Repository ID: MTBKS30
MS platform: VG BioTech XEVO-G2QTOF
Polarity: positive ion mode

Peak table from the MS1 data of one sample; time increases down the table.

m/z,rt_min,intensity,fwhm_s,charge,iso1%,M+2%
156.966,1.55,1.8e2,3,-,-,-
346.126,1.55,1.8e2,4,-,-,-
206.015,1.55,1.5e2,3,-,-,-
110.011,1.55,1.4e2,2,-,-,-
169.978,1.55,1.3e2,4,-,-,-
127.037,1.55,1.3e2,3,-,-,-
188.085,1.58,3.0e2,3,-,-,-
171.030,1.58,1.3e2,2,-,-,-
96.961,1.58,1.3e2,2,-,-,-
428.036,1.58,1.1e2,3,-,-,-
291.949,1.58,1.6e2,3,-,-,-
151.039,1.58,1.6e2,3,-,-,-
223.063,1.58,1.5e2,3,-,-,-
202.143,1.59,2.6e2,0,-,-,-
151.033,1.59,1.6e2,3,-,-,-
128.016,1.59,1.4e2,4,-,-,-
155.033,1.59,1.2e2,4,-,-,-
381.084,1.59,1.1e2,3,-,-,-
345.098,1.59,1.8e2,1,-,-,-
186.956,1.59,1.8e2,3,-,-,-
127.038,1.59,1.7e2,2,-,-,-
135.945,1.59,1.6e2,2,-,-,-
215.141,1.59,1.1e2,3,-,-,-
146.081,1.60,1.8e2,1,-,-,-
202.948,1.60,4.0e2,5,-,-,-
148.061,1.60,1.8e2,4,-,-,-
206.010,1.60,1.4e2,2,-,-,-
114.055,1.60,1.2e2,1,-,-,-
186.953,1.60,2.6e2,1,-,-,-
190.073,1.60,2.2e2,4,-,-,-
345.094,1.60,1.4e2,1,-,-,-
115.040,1.60,1.3e2,1,-,-,-
142.088,1.60,1.2e2,4,-,-,-
143.960,1.61,1.7e2,1,-,-,-
184.988,1.61,1.2e2,4,-,-,-
143.957,1.61,2.2e2,2,-,-,-
158.119,1.61,1.7e2,1,-,-,-
160.105,1.61,1.4e2,5,-,-,-
308.091,1.61,3.3e2,1,-,-,-
113.964,1.61,2.4e2,1,-,-,-
294.189,1.61,2.2e2,6,-,-,-
145.053,1.61,1.6e2,1,-,-,-
98.984,1.61,1.5e2,2,-,-,-
190.077,1.61,1.4e2,1,-,-,-
199.149,1.61,1.4e2,2,-,-,-
118.942,1.61,1.4e2,2,-,-,-
263.953,1.61,1.2e2,2,-,-,-
186.073,1.61,1.2e2,1,-,-,-
256.131,1.62,1.9e2,1,-,-,-
277.069,1.62,1.8e2,2,-,-,-
165.051,1.62,1.2e2,2,-,-,-
142.122,1.62,1.1e2,1,-,-,-
127.041,1.62,1.8e2,1,-,-,-
148.056,1.62,1.1e2,1,-,-,-
178.086,1.63,1.9e2,2,-,-,-
115.038,1.63,1.7e2,1,-,-,-
200.129,1.63,1.4e2,1,-,-,-
346.124,1.63,1.8e2,1,-,-,-
186.958,1.63,1.5e2,1,-,-,-
261.091,1.63,1.5e2,1,-,-,-
158.116,1.63,1.4e2,1,-,-,-
153.130,1.63,1.3e2,1,-,-,-
184.988,1.63,1.2e2,1,-,-,-
143.953,1.64,1.8e2,1,-,-,-
332.140,1.64,1.7e2,3,-,-,-
182.983,1.64,1.6e2,4,-,-,-
202.142,1.64,1.6e2,2,-,-,-
110.007,1.64,2.4e2,2,-,-,-
345.092,1.64,1.9e2,2,-,-,-
242.061,1.64,1.7e2,2,-,-,-
256.126,1.64,1.4e2,2,-,-,-
335.944,1.64,1.2e2,2,-,-,-
139.001,1.64,2.2e2,3,-,-,-
381.078,1.64,1.3e2,3,-,-,-
113.960,1.64,1.2e2,2,-,-,-
308.100,1.65,2.3e2,1,-,-,-
169.976,1.65,1.3e2,2,-,-,-
345.099,1.65,1.4e2,1,-,-,-
139.005,1.65,2.2e2,1,-,-,-
345.087,1.66,1.9e2,3,-,-,-
277.066,1.66,2.4e2,2,-,-,-
110.009,1.66,2.0e2,1,-,-,-
143.956,1.66,1.7e2,2,-,-,-
206.011,1.66,1.5e2,2,-,-,-
215.143,1.66,1.3e2,1,-,-,-
127.038,1.66,2.8e2,1,-,-,-
135.948,1.66,1.9e2,1,-,-,-
128.020,1.66,1.5e2,4,-,-,-
163.940,1.66,1.5e2,1,-,-,-
202.951,1.66,4.5e2,10,-,-,-
202.070,1.66,1.4e2,1,-,-,-
210.927,1.66,1.3e2,2,-,-,-
96.961,1.67,1.1e2,3,-,-,-
129.017,1.67,3.6e2,4,-,-,-
98.985,1.67,1.5e2,4,-,-,-
174.077,1.67,1.2e2,2,-,-,-
308.089,1.67,3.1e2,3,-,-,-
184.982,1.67,1.2e2,2,-,-,-
186.954,1.67,2.0e2,2,-,-,-
118.942,1.67,1.5e2,1,-,-,-
